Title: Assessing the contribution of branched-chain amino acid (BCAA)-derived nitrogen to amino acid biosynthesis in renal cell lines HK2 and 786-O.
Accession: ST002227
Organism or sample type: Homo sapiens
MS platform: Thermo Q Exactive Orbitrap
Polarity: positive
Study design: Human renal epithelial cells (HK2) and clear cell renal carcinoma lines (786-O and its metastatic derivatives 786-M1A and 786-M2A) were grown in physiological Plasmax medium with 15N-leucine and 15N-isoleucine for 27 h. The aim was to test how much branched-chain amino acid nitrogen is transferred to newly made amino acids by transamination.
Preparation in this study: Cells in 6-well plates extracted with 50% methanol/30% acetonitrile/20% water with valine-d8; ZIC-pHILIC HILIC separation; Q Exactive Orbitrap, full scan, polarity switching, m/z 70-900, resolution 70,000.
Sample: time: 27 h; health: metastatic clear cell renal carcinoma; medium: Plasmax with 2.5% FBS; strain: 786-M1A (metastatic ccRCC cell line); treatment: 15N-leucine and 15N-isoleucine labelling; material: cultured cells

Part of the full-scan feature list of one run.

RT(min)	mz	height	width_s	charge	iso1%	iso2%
12.05	342.201	1.8e5	6	-	-	-
12.05	212.080	1.2e5	29	-	-	-
12.05	430.070	1.1e5	14	-	-	-
12.05	200.200	9.4e4	81	-	-	-
12.07	176.102	1.9e5	9	-	-	-
12.07	159.076	1.5e5	17	-	-	-
12.09	130.049	9.4e5	34	-	-	-
12.09	309.086	8.7e5	38	-	-	-
12.09	149.057	7.0e5	33	-	-	-
12.09	147.076	5.0e5	44	-	-	-
12.09	131.046	1.5e5	27	-	-	-
12.09	639.121	1.1e5	6	-	-	-
12.09	191.127	8.7e4	119	-	-	-
12.09	129.102	8.6e4	85	-	-	-
12.11	380.856	2.8e5	65	-	-	-
12.11	289.255	2.7e5	105	-	-	-
12.11	142.026	2.3e5	17	-	-	-
12.11	260.185	1.2e5	105	-	-	-
12.13	223.074	5.8e5	13	-	-	-
12.13	293.097	1.3e5	33	-	-	-
12.13	171.076	1.3e5	24	-	-	-
12.13	228.122	1.2e5	101	-	-	-
12.17	204.086	3.9e5	21	-	-	-
12.17	236.994	1.2e5	54	-	-	-
12.17	550.818	9.7e4	36	-	-	-
12.17	131.081	8.2e4	43	-	-	-
12.20	258.109	5.8e5	35	-	-	-
12.20	240.924	3.8e5	46	-	-	-
12.20	172.096	2.8e5	185	-	-	-
12.20	162.112	1.8e5	6	-	-	-
12.20	206.102	9.1e4	104	-	-	-
12.20	678.756	8.9e4	34	-	-	-
12.20	166.049	8.5e4	57	-	-	-
12.22	142.948	9.8e5	62	-	-	-
12.22	183.974	2.4e5	45	-	-	-
12.22	360.882	2.2e5	67	-	-	-
12.22	338.900	1.9e5	44	-	-	-
12.22	138.054	1.5e5	24	-	-	-
12.22	144.975	1.2e5	14	-	-	-
12.22	276.154	1.0e5	11	-	-	-
12.22	578.773	9.6e4	21	-	-	-
12.24	98.984	9.1e5	29	-	-	-
12.24	218.983	6.8e5	62	-	-	-
12.24	338.075	6.5e5	14	-	-	-
12.24	391.283	4.7e5	403	-	-	-
12.24	122.071	3.4e5	28	-	-	-
12.24	358.875	3.2e5	36	-	-	-
12.24	316.960	2.6e5	31	-	-	-
12.24	191.065	2.4e5	11	-	-	-
12.24	280.164	1.8e5	156	-	-	-
12.24	140.081	9.8e4	26	-	-	-
12.24	277.179	9.6e4	63	-	-	-
12.24	217.987	9.0e4	38	-	-	-
12.24	414.883	8.8e4	26	-	-	-
12.26	460.822	5.1e5	30	-	-	-
12.26	447.066	4.9e5	10	-	-	-
12.26	260.010	3.1e5	59	-	-	-
12.26	373.910	1.7e5	31	-	-	-
12.26	275.933	1.6e5	26	-	-	-
12.26	324.058	1.4e5	14	-	-	-
12.26	580.781	1.2e5	36	-	-	-
12.26	558.799	1.1e5	34	-	-	-
12.26	267.106	1.0e5	26	-	-	-
12.28	416.859	3.3e5	23	-	-	-
12.28	430.860	2.1e5	34	-	-	-
12.28	482.804	1.9e5	31	-	-	-
12.28	180.101	1.1e5	120	-	-	-
12.28	656.774	8.6e4	18	-	-	-
12.28	556.836	8.5e4	20	-	-	-
12.28	498.807	8.2e4	33	-	-	-
12.28	698.731	8.2e4	24	-	-	-
12.30	84.044	8.6e5	328	-	-	-
12.30	176.961	4.2e5	50	-	-	-
12.30	266.114	2.2e5	33	-	-	-
12.30	144.047	1.6e5	29	-	-	-
12.30	433.885	1.5e5	20	-	-	-
12.30	144.986	1.5e5	16	-	-	-
12.30	139.097	1.1e5	23	-	-	-
12.30	300.982	9.5e4	29	-	-	-
12.30	602.763	8.6e4	21	-	-	-
12.30	189.997	8.2e4	36	-	-	-
12.32	438.840	7.3e5	25	-	-	-
12.32	336.893	2.7e5	28	-	-	-
12.32	450.017	1.2e5	31	-	-	-
12.32	256.927	9.4e4	29	-	-	-
12.34	203.006	2.4e5	43	-	-	-
12.34	193.133	1.4e5	115	-	-	-
12.34	436.877	1.1e5	41	-	-	-
12.34	676.749	9.0e4	25	-	-	-
12.36	103.955	7.3e5	39	-	-	-
12.36	140.010	4.2e5	178	-	-	-
12.36	187.998	1.4e5	45	-	-	-
12.36	177.957	1.2e5	36	-	-	-
12.39	429.031	5.3e5	30	-	-	-
12.39	105.953	3.4e5	39	-	-	-
12.39	158.081	2.1e5	126	-	-	-
12.39	260.127	1.2e5	64	-	-	-
12.39	243.025	9.5e4	13	-	-	-
12.39	139.111	8.4e4	43	-	-	-
12.41	316.283	3.6e5	110	-	-	-
12.41	147.977	1.1e5	35	-	-	-
12.43	257.148	1.5e5	136	-	-	-
12.43	212.081	1.1e5	18	-	-	-
12.43	244.032	9.2e4	33	-	-	-
12.45	589.042	4.4e5	11	1	32	-
12.45	190.049	1.8e5	151	-	-	-
12.45	144.976	1.6e5	38	-	-	-
12.45	135.041	1.2e5	11	-	-	-
12.45	226.106	8.3e4	62	-	-	-
12.47	406.004	2.7e5	11	-	-	-
12.47	423.031	2.2e5	10	-	-	-
12.47	567.060	1.9e5	9	-	-	-
12.47	452.842	1.5e5	64	-	-	-
12.47	383.216	8.9e4	106	-	-	-
12.47	126.054	8.9e4	41	-	-	-
12.47	270.147	8.8e4	16	-	-	-
12.47	197.153	8.6e4	26	-	-	-
12.47	273.036	8.5e4	8	-	-	-
12.47	168.068	8.2e4	26	-	-	-
12.49	134.044	4.8e5	11	-	-	-
12.49	177.050	4.7e5	10	-	-	-
12.49	256.165	2.2e5	185	-	-	-
12.49	611.024	1.4e5	13	-	-	-
12.49	198.112	1.4e5	94	-	-	-
12.49	244.117	1.2e5	39	-	-	-
12.49	178.047	1.2e5	13	-	-	-
12.49	188.091	1.1e5	114	-	-	-
12.49	639.121	1.0e5	14	-	-	-
12.49	176.091	9.8e4	115	-	-	-
12.49	205.085	8.8e4	82	-	-	-
12.51	260.196	2.9e5	13	-	-	-
12.51	128.143	9.6e4	91	-	-	-
12.53	98.984	8.8e5	20	-	-	-
12.53	145.979	1.9e5	41	-	-	-
12.53	275.257	1.2e5	136	-	-	-
12.53	144.964	1.1e5	35	-	-	-
12.53	199.032	9.2e4	11	-	-	-
12.55	147.983	4.9e5	40	-	-	-
12.55	144.987	1.6e5	16	-	-	-
12.55	207.158	1.3e5	184	-	-	-
12.55	123.964	9.9e4	35	-	-	-
12.55	155.046	9.5e4	82	-	-	-
12.57	291.129	2.2e5	10	-	-	-
12.57	121.966	2.0e5	38	-	-	-
12.57	670.777	8.1e4	10	-	-	-
12.62	258.662	3.5e5	18	2	34	-
12.62	277.198	2.1e5	110	-	-	-
12.62	188.957	1.6e5	41	-	-	-
12.62	176.037	9.5e4	11	-	-	-
12.64	262.143	1.8e5	101	-	-	-
12.64	127.123	1.5e5	18	-	-	-
12.64	549.397	9.6e4	29	3	115	-
12.64	246.133	8.7e4	86	-	-	-
12.66	538.081	1.8e5	8	-	-	-
12.66	478.833	1.4e5	58	-	-	-
12.66	611.560	8.3e4	16	-	-	-
12.68	617.695	5.4e5	28	-	-	-
12.68	117.091	9.4e4	101	-	-	-
12.68	720.931	8.9e4	33	-	-	-
12.70	144.988	1.4e5	23	-	-	-
12.72	427.094	1.5e5	13	-	-	-
12.72	712.004	1.3e5	19	-	-	-
12.72	171.137	8.7e4	48	-	-	-
12.72	225.122	8.5e4	125	-	-	-
12.74	619.443	7.0e5	30	-	-	-
12.74	232.190	3.3e5	120	-	-	-
12.74	250.987	1.9e5	76	-	-	-
12.74	190.957	1.6e5	41	-	-	-
12.74	134.117	1.4e5	88	-	-	-
12.74	264.158	1.3e5	122	-	-	-
12.74	549.509	1.1e5	24	3	85	-
12.74	721.503	1.1e5	11	-	-	-
12.74	252.003	8.4e4	126	-	-	-
12.76	706.365	9.9e5	28	-	-	-
12.76	706.649	9.7e5	34	1	61	-
12.76	705.936	7.7e5	24	-	-	-
12.76	550.173	2.1e5	15	3	55	-
12.76	278.062	1.2e5	11	-	-	-
12.76	712.147	1.2e5	18	-	-	-
12.76	631.066	8.5e4	18	-	-	-
12.76	631.191	8.3e4	13	-	-	-
12.78	707.506	9.8e5	25	-	-	-
12.78	550.062	2.2e5	14	-	-	-
12.78	549.951	2.1e5	13	-	-	-
12.78	458.859	1.6e5	60	-	-	-
12.78	713.216	1.5e5	22	-	-	-
12.78	261.036	1.4e5	11	-	-	-
12.78	225.015	1.2e5	10	-	-	-
12.78	612.180	1.1e5	77	-	-	-
12.78	613.315	1.1e5	16	-	-	-
12.78	235.168	9.7e4	31	-	-	-
12.78	178.107	8.4e4	44	-	-	-
12.80	706.223	9.2e5	30	-	-	-
12.80	243.139	4.7e5	13	2	21	-
12.80	484.275	1.9e5	11	-	-	-
12.80	283.018	1.6e5	11	-	-	-
12.80	711.861	1.5e5	13	-	-	-
12.80	616.690	1.5e5	11	-	-	-
12.80	243.026	1.0e5	13	-	-	-
12.82	713.145	1.2e5	19	-	-	-
12.82	127.039	1.2e5	13	-	-	-
12.85	705.793	3.7e5	19	-	-	-
12.87	98.984	8.1e5	25	-	-	-
12.87	372.543	9.3e4	10	-	-	-
12.89	706.508	9.7e5	31	-	-	-
12.91	744.080	1.3e5	14	1	54	-
12.91	156.101	1.1e5	91	-	-	-
12.91	613.065	9.1e4	13	-	-	-
12.91	619.943	9.0e4	26	-	-	-
12.91	155.046	8.2e4	58	-	-	-
12.93	263.086	1.6e5	10	-	-	-
12.93	206.151	8.8e4	13	-	-	-
12.95	262.906	6.1e5	115	-	-	-
12.95	382.864	2.4e5	35	-	-	-
12.95	550.285	2.1e5	33	3	52	-
12.95	712.573	1.5e5	29	-	-	-
12.95	500.815	1.3e5	42	-	-	-
12.95	480.841	1.1e5	65	-	-	-
12.95	600.799	1.0e5	33	-	-	-
12.97	550.395	1.6e5	30	-	-	-
12.97	549.841	1.2e5	6	-	-	-
13.01	712.219	1.9e5	48	-	-	-
13.01	317.287	8.3e4	80	-	-	-
13.03	238.037	1.2e5	10	-	-	-
13.03	109.064	8.1e4	133	-	-	-
13.06	474.824	1.0e5	33	-	-	-
13.06	212.080	8.8e4	28	-	-	-
13.08	746.095	4.9e5	11	1	48	-
13.10	709.645	3.5e5	36	-	-	-
13.10	175.143	1.8e5	15	-	-	-
13.12	621.566	5.7e5	31	-	-	-
13.12	621.691	5.5e5	29	-	-	-
13.12	160.075	1.5e5	29	-	-	-
13.12	444.030	1.4e5	12	-	-	-
13.12	212.123	1.1e5	6	-	-	-
13.12	326.987	8.9e4	65	-	-	-
13.12	259.091	8.2e4	8	-	-	-
13.14	712.646	2.6e5	8	-	-	-
13.14	712.717	2.3e5	10	-	-	-
13.14	212.064	1.7e5	12	-	-	-
13.14	704.643	1.1e5	12	-	-	-
13.14	159.149	9.6e4	15	-	-	-
13.16	712.502	2.1e5	23	-	-	-
13.16	262.896	8.8e4	15	-	-	-
13.18	307.082	3.7e5	12	2	59	-
13.18	342.201	2.2e5	42	-	-	-
13.18	215.093	2.1e5	44	-	-	-
13.18	665.133	1.1e5	13	-	-	-
13.18	349.066	1.0e5	32	-	-	-
13.18	270.180	8.8e4	36	-	-	-
13.21	613.157	3.0e5	12	1	50	29
13.21	251.174	2.2e5	112	-	-	-
13.21	713.073	2.1e5	17	-	-	-
13.21	212.080	1.6e5	10	-	-	-
13.21	270.147	1.5e5	46	-	-	-
13.21	154.086	1.1e5	143	-	-	-
13.21	212.111	9.6e4	47	-	-	-
13.21	197.153	8.1e4	36	-	-	-
13.23	212.086	3.9e5	39	-	-	-
13.23	621.065	2.5e5	24	-	-	-
13.23	711.644	2.4e5	33	-	-	-
13.23	262.049	2.1e5	31	-	-	-
13.23	263.086	1.8e5	11	-	-	-
13.23	164.128	1.8e5	31	-	-	-
13.25	709.932	1.1e6	33	-	-	-
13.25	710.360	9.2e5	34	-	-	-
13.25	710.217	9.1e5	38	-	-	-
13.25	621.939	8.0e5	27	2	65	-
13.25	709.788	7.9e5	39	-	-	-
13.25	622.189	7.3e5	33	-	-	-
13.25	621.441	5.9e5	31	-	-	-
13.25	622.314	5.8e5	31	-	-	-
13.25	348.069	4.1e5	28	-	-	-
13.25	260.221	2.5e5	107	-	-	-
13.25	712.860	2.4e5	6	-	-	-
13.25	713.001	2.2e5	18	-	-	-
13.25	249.071	2.1e5	9	-	-	-
13.25	713.217	1.8e5	16	-	-	-
13.25	713.288	1.5e5	18	-	-	-
13.27	711.215	7.1e5	48	-	-	-
13.27	622.690	2.1e5	10	-	-	-
13.27	622.814	1.9e5	9	-	-	-
13.27	525.028	1.6e5	22	-	-	-
13.27	157.028	1.4e5	96	-	-	-
13.27	134.081	1.3e5	105	-	-	-
13.27	283.164	1.3e5	52	-	-	-
13.27	162.112	1.1e5	8	-	-	-
13.27	212.010	1.1e5	42	-	-	-
13.27	132.065	9.4e4	106	-	-	-
13.27	383.216	8.4e4	39	-	-	-
13.29	622.064	6.4e5	33	-	-	-
13.29	315.157	1.3e5	46	-	-	-
13.31	712.786	3.8e5	5	-	-	-
13.31	529.984	2.6e5	31	-	-	-
13.31	712.292	2.1e5	24	-	-	-
13.31	212.061	2.0e5	11	-	-	-
13.31	344.226	1.0e5	131	-	-	-
13.31	215.124	9.2e4	119	-	-	-
13.31	129.065	8.7e4	87	-	-	-
13.33	711.358	6.0e5	25	-	-	-
13.33	570.997	3.8e5	34	1	51	-
13.33	529.969	2.7e5	33	-	-	-
13.33	510.003	2.6e5	31	-	-	-
13.33	712.003	2.0e5	13	-	-	-
13.33	170.117	2.0e5	125	-	-	-
13.35	212.108	1.7e5	41	-	-	-
13.35	404.024	1.0e5	24	-	-	-
13.35	212.177	1.0e5	36	-	-	-
13.40	622.564	3.2e5	6	-	-	-
13.40	530.968	1.5e5	23	-	-	-
13.40	188.115	1.2e5	8	-	-	-
13.40	188.127	1.0e5	133	-	-	-
13.42	621.316	5.4e5	37	-	-	-
13.42	212.126	2.3e5	23	-	-	-
13.42	480.841	8.7e4	23	-	-	-
13.44	621.191	5.0e5	32	-	-	-
13.44	121.966	9.5e4	34	-	-	-
13.46	712.931	2.4e5	11	-	-	-
13.48	711.072	1.0e6	39	1	26	-
13.48	710.502	8.6e5	41	1	39	-
13.48	713.145	1.8e5	10	2	82	-
13.48	162.075	1.4e5	117	-	-	-
13.50	89.071	1.7e5	180	-	-	-
13.50	116.107	1.1e5	162	-	-	-
13.50	572.995	9.9e4	35	-	-	-
13.50	212.180	9.7e4	31	-	-	-
13.50	205.085	8.3e4	38	-	-	-
13.50	111.044	8.2e4	124	-	-	-
13.50	512.414	8.1e4	48	-	-	-
13.52	284.196	1.4e5	44	-	-	-
13.52	712.432	1.4e5	8	-	-	-
13.52	172.132	1.3e5	37	-	-	-
13.52	665.602	1.3e5	8	-	-	-
13.52	137.983	1.1e5	54	-	-	-
13.57	212.065	1.6e5	14	-	-	-
13.57	248.090	1.2e5	43	-	-	-
13.59	247.093	3.4e5	43	-	-	-
13.59	215.015	2.0e5	16	-	-	-
13.59	606.082	1.5e5	8	-	-	-
13.59	348.027	1.4e5	133	-	-	-
13.61	233.654	1.8e5	19	-	-	-
13.61	205.154	9.6e4	11	-	-	-
13.63	430.070	9.7e4	30	-	-	-
13.65	275.102	1.0e5	38	-	-	-
13.67	194.117	4.8e5	126	-	-	-
13.67	284.888	1.1e5	43	-	-	-
13.67	166.064	1.0e5	73	-	-	-
13.67	117.091	9.1e4	24	-	-	-
13.67	164.091	8.6e4	110	-	-	-
13.67	173.128	8.2e4	16	-	-	-
13.69	127.111	9.1e4	139	-	-	-
13.71	98.984	8.3e5	32	-	-	-
13.71	660.971	2.1e5	8	-	-	-
13.71	392.286	1.4e5	145	-	-	-
13.71	109.101	1.3e5	91	-	-	-
13.73	399.143	1.9e5	19	-	-	-
13.73	143.039	1.4e5	16	-	-	-
13.73	210.169	1.2e5	27	-	-	-
13.73	388.252	8.9e4	26	-	-	-
13.73	306.870	8.7e4	15	-	-	-
13.73	188.957	8.4e4	25	-	-	-
13.75	88.075	8.6e5	143	-	-	-
13.75	712.644	3.5e5	5	-	-	-
13.75	712.216	2.1e5	20	-	-	-
13.75	661.048	1.8e5	11	-	-	-
13.75	306.092	1.4e5	9	-	-	-
13.75	611.182	1.4e5	21	-	-	-
13.75	173.091	1.3e5	102	-	-	-
13.75	164.136	1.1e5	130	-	-	-
13.75	319.897	1.1e5	16	-	-	-
13.75	218.109	9.6e4	109	-	-	-
13.75	452.393	9.3e4	20	-	-	-
13.75	328.074	9.1e4	8	-	-	-
13.75	129.138	9.1e4	14	-	-	-
13.75	237.169	9.0e4	58	-	-	-
13.77	151.032	2.1e5	160	-	-	-
13.77	705.931	1.6e5	10	-	-	-
13.77	302.146	1.3e5	38	-	-	-
13.77	199.179	1.1e5	183	-	-	-
13.77	124.041	1.1e5	66	-	-	-
13.77	432.067	1.1e5	54	-	-	-
13.77	233.149	1.1e5	90	-	-	-
13.77	177.112	8.9e4	57	-	-	-
13.77	125.037	8.9e4	62	-	-	-
13.80	712.293	2.6e5	8	-	-	-
13.80	712.501	1.5e5	14	-	-	-
13.80	146.081	1.2e5	65	-	-	-
13.80	170.128	1.1e5	98	-	-	-
13.82	715.636	3.5e5	30	-	-	-
13.82	502.999	1.7e5	13	-	-	-
13.82	714.638	1.6e5	20	-	-	-
13.82	444.030	1.5e5	6	-	-	-
13.82	151.111	1.4e5	28	-	-	-
13.84	715.720	5.7e5	13	-	-	-
13.84	156.076	5.5e5	63	-	-	-
13.84	277.094	2.1e5	9	-	-	-
13.84	223.096	1.9e5	53	-	-	-
13.84	140.020	1.4e5	9	-	-	-
13.86	715.803	9.8e5	19	-	-	-
13.86	185.128	9.7e5	15	-	-	-
